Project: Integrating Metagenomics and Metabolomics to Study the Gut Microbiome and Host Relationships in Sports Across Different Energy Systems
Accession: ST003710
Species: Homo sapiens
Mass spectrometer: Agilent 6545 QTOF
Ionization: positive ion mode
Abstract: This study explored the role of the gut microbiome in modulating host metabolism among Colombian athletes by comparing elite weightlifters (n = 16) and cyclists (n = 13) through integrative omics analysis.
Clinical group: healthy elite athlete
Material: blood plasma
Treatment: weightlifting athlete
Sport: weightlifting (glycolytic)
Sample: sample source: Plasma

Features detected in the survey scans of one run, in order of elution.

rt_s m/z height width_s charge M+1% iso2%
578 358.295 7.1e3 5 1 23 -
578 105.033 3.7e3 5 - - -
578 272.259 3.1e3 4 - - -
579 106.942 1.5e3 14 - - -
580 87.924 1.6e3 16 - - -
581 583.254 5.5e3 7 1 39 -
581 368.280 2.5e3 5 - - -
581 1078.990 2.0e3 10 - - -
582 370.296 3.2e3 5 - - -
582 582.248 2.9e3 6 - - -
582 1023.359 1.9e3 13 - - -
582 1086.931 1.5e3 12 - - -
583 67.998 1.7e3 10 - - -
584 1015.890 1.6e3 12 - - -
585 228.269 4.5e3 6 - - -
585 415.212 1.4e3 4 - - -
585 414.323 1.4e3 5 - - -
586 1087.491 1.3e3 10 - - -
587 394.296 4.0e3 4 - - -
589 1079.254 2.6e3 11 - - -
589 198.186 1.4e3 4 - - -
590 585.271 4.2e3 4 - - -
590 257.116 1.7e3 3 - - -
591 235.134 2.5e3 4 - - -
591 1023.232 1.7e3 8 - - -
592 329.318 3.5e3 4 - - -
592 355.070 1.4e3 3 - - -
593 128.951 2.1e3 4 - - -
594 258.279 1.7e3 6 - - -
595 394.294 2.4e3 3 - - -
595 222.113 1.7e3 15 - - -
595 393.310 1.6e3 6 - - -
596 371.327 9.1e3 6 1 25 -
596 118.098 1.4e3 22 - - -
597 851.398 8.2e3 4 1 64 -
597 104.062 7.5e3 4 - - -
597 129.055 7.2e3 4 - - -
597 105.070 5.7e3 5 - - -
597 147.065 5.7e3 4 - - -
597 91.054 5.4e3 4 - - -
597 103.055 5.4e3 5 - - -
597 111.044 5.3e3 5 - - -
597 133.065 5.0e3 5 - - -
597 397.202 5.0e3 4 - - -
597 295.118 4.7e3 4 - - -
597 77.039 4.7e3 7 - - -
597 117.070 4.0e3 4 - - -
597 460.270 3.9e3 5 1 23 -
597 263.128 3.8e3 4 - - -
597 184.074 3.7e3 5 - - -
597 446.254 3.6e3 4 1 33 -
597 69.034 2.7e3 5 - - -
597 120.110 1.8e3 4 - - -
597 115.055 1.7e3 6 - - -
597 99.044 1.6e3 4 - - -
598 214.254 1.6e3 5 - - -
598 1087.143 1.5e3 9 - - -
598 130.966 1.3e3 11 - - -
598 173.097 1.3e3 5 - - -
599 177.128 7.4e3 5 - - -
599 90.948 5.9e3 42 - - -
600 149.060 4.4e3 6 1 18 -
600 273.110 2.9e3 4 - - -
600 149.132 1.3e3 9 - - -
602 167.071 3.6e3 5 - - -
602 121.028 3.4e3 5 - - -
602 317.359 2.1e3 3 - - -
602 438.299 1.6e3 4 - - -
603 106.086 5.4e3 6 - - -
603 310.236 4.1e3 5 - - -
603 93.984 1.8e3 7 - - -
603 106.992 1.8e3 13 - - -
603 201.128 1.6e3 4 - - -
603 95.050 1.5e3 14 - - -
605 362.246 3.5e3 4 1 24 -
605 121.101 1.6e3 16 - - -
605 121.072 1.5e3 131 - - -
605 247.243 1.5e3 4 - - -
605 265.180 1.4e3 3 - - -
606 344.280 4.4e3 5 1 23 -
607 121.064 2.2e3 78 - - -
609 1079.258 1.5e3 9 - - -
610 370.296 6.5e3 4 - - -
610 518.325 5.3e3 4 - - -
610 1079.313 1.4e3 10 - - -
611 396.311 3.3e3 4 - - -
611 544.340 1.8e3 9 - - -
611 1087.068 1.6e3 12 - - -
611 286.131 1.3e3 4 - - -
612 583.255 2.6e3 4 - - -
612 607.255 1.7e3 4 - - -
613 490.291 6.1e3 4 - - -
613 104.107 4.9e3 4 - - -
613 101.060 2.8e3 7 - - -
613 453.168 2.6e3 4 - - -
613 567.225 1.9e3 4 - - -
613 510.278 1.7e3 4 - - -
613 804.552 1.4e3 26 - - -
613 1079.242 1.3e3 11 - - -
614 429.302 1.6e3 4 - - -
615 106.086 7.1e3 4 - - -
615 360.345 2.0e3 5 - - -
616 272.295 5.9e3 5 1 23 -
618 120.044 2.9e3 4 - - -
618 357.280 2.2e3 4 - - -
619 512.334 4.1e3 4 1 24 -
620 476.278 2.0e3 4 - - -
620 282.281 1.9e3 5 - - -
623 184.074 6.1e3 5 - - -
623 132.102 1.3e3 31 - - -
624 500.277 3.0e3 6 - - -
624 382.272 2.5e3 5 - - -
624 117.935 1.7e3 37 - - -
625 374.327 1.6e3 5 - - -
627 564.306 2.6e3 4 - - -
627 242.283 1.9e3 4 - - -
628 298.311 3.5e3 5 - - -
628 476.279 1.3e3 5 - - -
629 77.039 3.4e3 8 - - -
629 119.086 3.0e3 5 - - -
629 415.212 2.1e3 8 - - -
629 106.086 1.6e3 5 - - -
630 300.291 2.9e3 4 - - -
630 255.138 2.5e3 5 - - -
630 314.306 2.1e3 12 - - -
630 506.326 1.4e3 4 - - -
630 794.605 1.4e3 19 - - -
631 258.279 7.7e3 5 - - -
631 509.335 3.6e3 5 - - -
631 540.306 1.9e3 4 - - -
632 360.347 6.6e3 4 - - -
632 272.295 5.6e3 4 - - -
632 357.280 4.0e3 4 - - -
632 229.086 2.4e3 4 - - -
632 151.039 2.0e3 5 - - -
633 337.274 2.1e3 5 - - -
634 305.118 7.4e3 5 1 13 -
634 256.300 6.2e3 6 1 23 -
634 452.278 4.8e3 4 - - -
634 544.341 2.5e3 6 1 43 -
634 327.099 1.3e3 4 - - -
635 212.237 8.3e3 7 1 13 -
635 332.317 2.5e3 4 - - -
635 158.154 1.6e3 17 - - -
635 119.049 1.3e3 5 - - -
636 344.281 2.0e3 7 1 24 -
638 184.074 7.8e3 6 1 7 -
638 104.107 7.8e3 4 - - -
638 632.275 3.3e3 4 - - -
638 593.242 3.1e3 4 - - -
638 536.293 3.1e3 4 - - -
638 532.281 2.9e3 3 - - -
638 583.212 2.8e3 3 - - -
638 361.274 2.8e3 5 - - -
638 476.314 1.7e3 5 - - -
638 641.171 1.6e3 3 - - -
638 604.282 1.6e3 6 - - -
639 584.262 9.1e3 4 - - -
639 583.256 2.2e3 4 - - -
639 504.308 1.3e3 3 - - -
640 223.064 7.7e3 5 - - -
640 281.052 6.9e3 5 1 29 -
640 225.043 4.4e3 5 - - -
640 207.032 2.3e3 6 - - -
641 224.064 2.1e3 4 - - -
642 346.009 1.6e3 45 - - -
643 422.327 2.1e3 11 - - -
643 495.369 1.9e3 10 - - -
643 282.280 1.3e3 6 - - -
645 107.049 3.3e3 16 - - -
645 286.311 1.9e3 3 - - -
646 314.306 7.6e3 4 1 22 -
646 296.294 3.7e3 5 - - -
646 412.322 2.2e3 5 1 37 -
647 257.227 3.0e3 4 - - -
648 418.307 5.6e3 4 1 31 -
648 224.128 4.0e3 99 - - -
649 80.940 1.8e3 12 - - -
649 109.101 1.4e3 18 - - -
650 235.206 2.6e3 13 - - -
650 500.275 1.7e3 4 - - -
651 579.293 5.7e3 5 - - -
651 295.227 4.0e3 7 - - -
652 269.117 3.5e3 7 - - -
652 399.330 3.2e3 7 - - -
652 277.216 2.4e3 4 - - -
652 409.220 2.1e3 4 - - -
653 526.294 7.1e3 4 1 25 -
653 630.296 3.6e3 5 - - -
653 200.202 1.7e3 4 - - -
653 242.285 1.5e3 7 - - -
653 667.187 1.4e3 7 - - -
654 522.391 8.8e3 5 - - -
654 98.984 8.5e3 8 - - -
654 609.229 6.9e3 5 1 42 35
654 483.248 4.5e3 5 1 46 -
654 547.299 3.8e3 4 - - -
654 658.291 3.7e3 5 1 27 -
654 574.259 3.4e3 5 1 53 -
654 829.319 3.1e3 4 - - -
